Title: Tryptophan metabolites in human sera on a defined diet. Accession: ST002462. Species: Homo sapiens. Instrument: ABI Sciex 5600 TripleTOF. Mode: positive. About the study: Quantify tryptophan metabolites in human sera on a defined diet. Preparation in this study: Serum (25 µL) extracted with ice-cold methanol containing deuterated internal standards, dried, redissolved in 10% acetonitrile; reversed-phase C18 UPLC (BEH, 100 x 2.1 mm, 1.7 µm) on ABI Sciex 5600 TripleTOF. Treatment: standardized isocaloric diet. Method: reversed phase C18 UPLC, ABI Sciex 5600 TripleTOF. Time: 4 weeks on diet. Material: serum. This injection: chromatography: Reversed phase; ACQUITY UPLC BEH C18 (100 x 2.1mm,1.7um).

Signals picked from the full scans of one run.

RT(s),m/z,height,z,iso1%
1155,125.998,1.5e2,-,-
1155,237.134,1.4e2,-,-
1155,221.140,7.1e1,-,-
1159,218.136,9.3e1,-,-
1159,128.031,7.2e1,-,-
1159,158.132,5.5e1,-,-
1159,138.141,4.1e1,-,-
1162,126.973,2.9e2,1,18
1162,239.117,1.9e2,-,-
1162,140.082,1.6e2,-,-
1162,327.242,1.4e2,-,-
1162,192.960,1.2e2,-,-
1162,199.192,9.9e1,-,-
1162,105.963,6.5e1,-,-
1162,184.905,4.9e1,-,-
1164,173.097,2.8e2,-,-
1164,128.965,2.1e2,-,-
1164,182.006,1.2e2,-,-
1164,137.977,1.1e2,-,-
1164,145.000,6.3e1,-,-
1164,155.094,6.1e1,-,-
1164,122.031,5.1e1,-,-
1166,104.018,6.0e2,-,-
1166,132.016,3.1e2,-,-
1166,253.207,3.0e2,-,-
1166,182.981,3.0e2,-,-
1166,128.982,2.4e2,-,-
1166,135.940,2.2e2,-,-
1166,239.262,2.0e2,-,-
1166,108.971,1.9e2,-,-
1166,229.167,1.8e2,-,-
1166,138.986,1.6e2,-,-
1166,85.000,1.5e2,-,-
1166,119.098,1.4e2,-,-
1166,179.125,1.2e2,-,-
1166,88.020,1.2e2,-,-
1166,121.113,1.2e2,-,-
1166,209.960,1.1e2,-,-
1166,237.891,1.1e2,-,-
1166,95.961,9.3e1,-,-
1166,176.988,9.1e1,-,-
1166,111.054,8.9e1,-,-
1166,150.041,7.8e1,-,-
1166,209.104,7.7e1,-,-
1166,174.216,5.6e1,-,-
1166,162.067,5.4e1,-,-
1166,81.076,5.2e1,-,-
1168,126.982,2.6e2,-,-
1173,186.005,7.6e1,-,-
1173,52.009,3.8e1,-,-
1175,185.944,9.0e1,-,-
1178,84.003,1.5e2,-,-
1178,113.044,5.5e1,-,-
1178,172.151,4.8e1,-,-
1178,96.052,4.2e1,-,-
1180,158.018,5.3e2,-,-
1180,116.987,3.8e2,-,-
1180,464.498,2.3e2,-,-
1180,145.050,2.1e2,-,-
1180,103.965,1.8e2,-,-
1180,183.125,1.6e2,-,-
1180,147.039,1.4e2,-,-
1180,199.132,1.2e2,-,-
1180,81.943,1.2e2,-,-
1180,175.035,9.6e1,-,-
1180,246.891,8.9e1,-,-
1180,127.470,8.6e1,-,-
1180,138.994,8.4e1,-,-
1180,123.093,6.7e1,-,-
1180,124.052,6.3e1,-,-
1180,215.997,5.9e1,-,-
1180,140.974,4.8e1,-,-
1180,189.886,4.4e1,-,-
1182,68.998,1.4e2,-,-
1182,166.916,5.7e1,-,-
1182,231.200,5.1e1,-,-
1182,81.058,4.6e1,-,-
1182,174.001,3.5e1,-,-
1185,155.017,1.7e2,-,-
1185,74.941,8.6e1,-,-
1185,112.613,4.8e1,-,-
1185,93.077,4.4e1,-,-
1187,234.968,6.3e1,-,-
1187,210.963,4.6e1,-,-
1189,181.952,1.6e2,-,-
1189,91.513,9.9e1,-,-
1189,70.070,5.0e1,-,-
